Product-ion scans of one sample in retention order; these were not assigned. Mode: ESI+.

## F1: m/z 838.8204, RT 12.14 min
158.9633 <108>
226.9499 <999>
294.9486 <95>
362.9237 <143>
430.9099 <238>
498.8943 <134>
566.8877 <194>
634.8782 <250>
702.8588 <222>
771.4774 <223>

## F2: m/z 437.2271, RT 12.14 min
149.0252 <842>
231.0888 <585>
301.1721 <771>
369.0128 <585>
371.1568 <999>
397.2429 <713>
434.2456 <956>
434.2782 <956>
435.2083 <799>
435.2849 <628>

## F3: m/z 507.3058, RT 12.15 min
256.2930 <490>
362.9478 <490>
404.7747 <620>
437.2245 <860>
441.2907 <638>
459.2210 <509>
463.4014 <647>
492.5496 <999>
505.3178 <463>
505.5160 <962>

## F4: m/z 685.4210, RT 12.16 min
158.9657 <133>
174.9449 <109>
222.0816 <94>
226.9542 <146>
304.9757 <94>
305.1613 <99>
362.9249 <99>
496.2830 <96>
682.4800 <125>
683.4308 <999>

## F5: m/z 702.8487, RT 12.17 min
158.9629 <613>
226.9505 <714>
294.9422 <108>
362.9249 <267>
430.9126 <999>
431.9124 <117>
498.9012 <183>
566.8867 <246>
634.8921 <110>
700.6072 <151>

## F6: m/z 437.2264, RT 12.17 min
184.8923 <999>
276.7843 <696>
320.8732 <483>
322.8691 <505>
350.3732 <527>
369.2121 <471>
385.7142 <572>
406.7201 <516>
435.2133 <651>
435.2855 <875>

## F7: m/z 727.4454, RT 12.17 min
252.8725 <86>
252.9580 <104>
265.9630 <98>
314.9653 <95>
368.8991 <91>
494.5659 <131>
584.8787 <86>
685.4359 <999>
686.4359 <528>
723.5161 <86>

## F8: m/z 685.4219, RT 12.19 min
158.9621 <70>
215.0990 <51>
226.9485 <183>
265.9669 <53>
396.2201 <53>
430.9037 <66>
537.4509 <54>
682.3627 <51>
682.4313 <71>
683.4279 <999>

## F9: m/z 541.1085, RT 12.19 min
226.9588 <488>
254.2728 <421>
265.9641 <721>
493.5601 <443>
494.5258 <646>
505.1033 <789>
537.6031 <458>
538.5824 <962>
539.2620 <999>
539.3231 <578>

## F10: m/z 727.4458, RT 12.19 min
225.9265 <133>
226.9492 <309>
388.8595 <124>
524.8260 <143>
658.3935 <137>
685.4325 <999>
686.4318 <527>
687.4374 <156>
725.4489 <193>
725.6578 <128>

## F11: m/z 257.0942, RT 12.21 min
91.0579 <999>
173.0383 <500>
185.0398 <578>
187.0527 <539>
189.0815 <394>
197.1084 <539>
199.1197 <473>
213.1385 <670>
255.2124 <500>

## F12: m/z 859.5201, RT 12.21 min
226.9484 <204>
227.9557 <126>
339.1128 <124>
362.9206 <128>
401.9427 <118>
419.1945 <124>
430.9102 <151>
494.5673 <191>
517.0554 <143>
859.5273 <999>

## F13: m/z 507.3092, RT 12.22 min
380.2870 <468>
437.2318 <999>
441.2954 <447>
442.2913 <573>
459.2116 <656>
492.5548 <405>
504.5045 <859>
505.3336 <545>
505.5069 <601>
505.5434 <838>

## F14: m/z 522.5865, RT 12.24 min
135.0013 <526>
226.9479 <493>
270.3165 <520>
320.8673 <572>
464.5166 <500>
516.3969 <453>
519.3264 <493>
519.5518 <433>
520.3135 <466>
520.5720 <999>

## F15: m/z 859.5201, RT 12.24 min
158.9675 <534>
168.0206 <276>
226.9497 <999>
245.1158 <287>
316.2057 <408>
402.9118 <287>
453.9063 <321>
566.8785 <299>
770.8997 <281>
857.5260 <327>

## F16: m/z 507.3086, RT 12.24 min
164.2064 <525>
256.2636 <752>
265.9689 <670>
375.1866 <587>
437.2398 <793>
442.2988 <649>
459.2184 <680>
492.5466 <546>
504.5110 <979>
505.5222 <999>

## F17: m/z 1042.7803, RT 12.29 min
226.9516 <999>
255.9391 <127>
265.9634 <192>
362.9279 <334>
430.9088 <311>
498.9026 <140>
702.8571 <119>
737.8812 <140>
770.8524 <194>
906.8365 <240>

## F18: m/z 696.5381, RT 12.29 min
139.1137 <730>
218.9196 <741>
226.9531 <988>
300.9819 <644>
311.2906 <881>
352.8926 <709>
362.6875 <752>
430.9108 <999>
678.5490 <720>
694.4689 <730>

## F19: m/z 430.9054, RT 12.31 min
107.9659 <27>
158.9643 <140>
226.9525 <999>
227.9557 <115>
228.9628 <31>
265.9625 <34>
415.2520 <40>
428.2826 <33>
429.1663 <30>
429.3170 <172>

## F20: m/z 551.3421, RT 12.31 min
270.2396 <647>
282.3165 <406>
298.2719 <482>
300.2810 <415>
326.3035 <651>
481.2622 <865>
492.5524 <700>
503.2338 <370>
548.4637 <999>
549.4708 <665>

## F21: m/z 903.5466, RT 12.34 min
158.9666 <317>
226.9510 <999>
362.9235 <266>
430.9136 <115>
467.5320 <119>
498.8965 <164>
566.8955 <118>
634.8716 <190>
702.8652 <210>
770.8558 <147>

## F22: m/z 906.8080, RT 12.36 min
226.9518 <999>
294.9412 <227>
362.9257 <517>
430.9123 <410>
634.8797 <648>
702.8716 <713>
770.8650 <500>
838.8368 <212>
903.5641 <378>
904.5780 <317>

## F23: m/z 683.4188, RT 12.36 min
125.0278 <409>
150.1286 <537>
200.9422 <439>
226.9530 <999>
282.2819 <401>
613.3453 <515>
626.0240 <401>
656.9001 <552>
680.4725 <409>
680.7111 <446>

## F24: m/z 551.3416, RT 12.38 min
129.9870 <315>
270.2459 <331>
298.2733 <465>
481.2625 <929>
482.2648 <459>
520.5755 <390>
529.0419 <299>
548.4642 <999>
548.8577 <315>
549.4653 <502>

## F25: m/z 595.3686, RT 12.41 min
226.9519 <957>
265.9666 <656>
282.3176 <687>
362.9254 <812>
492.5546 <687>
506.5654 <687>
525.2840 <999>
526.2874 <895>
538.6044 <593>
558.5509 <593>

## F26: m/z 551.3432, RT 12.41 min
158.9613 <121>
188.1035 <127>
226.9698 <121>
265.9610 <157>
419.1201 <118>
464.5142 <129>
481.2634 <411>
548.4847 <134>
548.5862 <138>
551.3514 <999>

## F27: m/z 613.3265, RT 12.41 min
158.9608 <723>
226.9478 <999>
269.9639 <616>
333.0593 <754>
379.9211 <616>
521.2288 <797>
609.6876 <553>
610.3661 <521>
611.3395 <627>
611.4186 <882>

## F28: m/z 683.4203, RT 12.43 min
158.9650 <247>
226.9533 <999>
243.9438 <155>
341.0169 <247>
613.3441 <396>
614.3445 <172>
679.9363 <169>
681.3799 <175>
681.5670 <152>
681.7150 <213>

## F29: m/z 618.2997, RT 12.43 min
315.0572 <999>
316.0582 <199>
317.0563 <486>
333.0688 <902>
335.0665 <320>
521.2260 <639>
522.2296 <219>
577.2875 <779>
578.2994 <277>
579.2899 <299>

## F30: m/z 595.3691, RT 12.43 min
171.0600 <298>
173.0836 <385>
226.9514 <859>
283.3199 <497>
362.9267 <678>
363.9293 <491>
388.8795 <298>
525.2935 <999>
526.2937 <380>
538.5942 <321>

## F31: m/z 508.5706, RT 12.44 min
135.0020 <571>
135.1130 <540>
226.9592 <612>
362.9390 <602>
419.3002 <540>
437.2318 <999>
441.2949 <795>
476.7983 <683>
505.5373 <764>
506.3366 <846>

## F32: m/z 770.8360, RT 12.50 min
158.9646 <313>
226.9526 <999>
294.9390 <168>
362.9280 <334>
430.9164 <304>
498.9029 <274>
566.8903 <220>
634.8784 <415>
635.8772 <88>
702.8656 <229>

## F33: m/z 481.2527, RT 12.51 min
107.0090 <448>
184.1127 <520>
254.2838 <775>
328.9351 <632>
413.2781 <479>
441.3011 <591>
442.3040 <999>
449.7415 <479>
478.2315 <469>
478.5410 <459>

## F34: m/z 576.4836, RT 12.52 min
226.9528 <92>
282.2965 <73>
430.9096 <85>
439.8301 <66>
447.8845 <87>
508.9459 <62>
529.3798 <62>
573.3378 <61>
574.3691 <126>
576.4819 <999>

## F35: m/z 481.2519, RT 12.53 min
127.0358 <89>
129.9853 <155>
184.8860 <75>
226.9485 <136>
254.2811 <87>
311.2017 <83>
311.6969 <83>
441.2902 <202>
478.7795 <80>
481.2505 <999>

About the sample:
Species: Cyanobacteria
Mass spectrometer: maXis
Preparation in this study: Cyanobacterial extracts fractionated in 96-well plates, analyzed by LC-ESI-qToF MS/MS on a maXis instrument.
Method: LC-ESI-qToF MS/MS, maXis
Dataset: Cyanobacteria
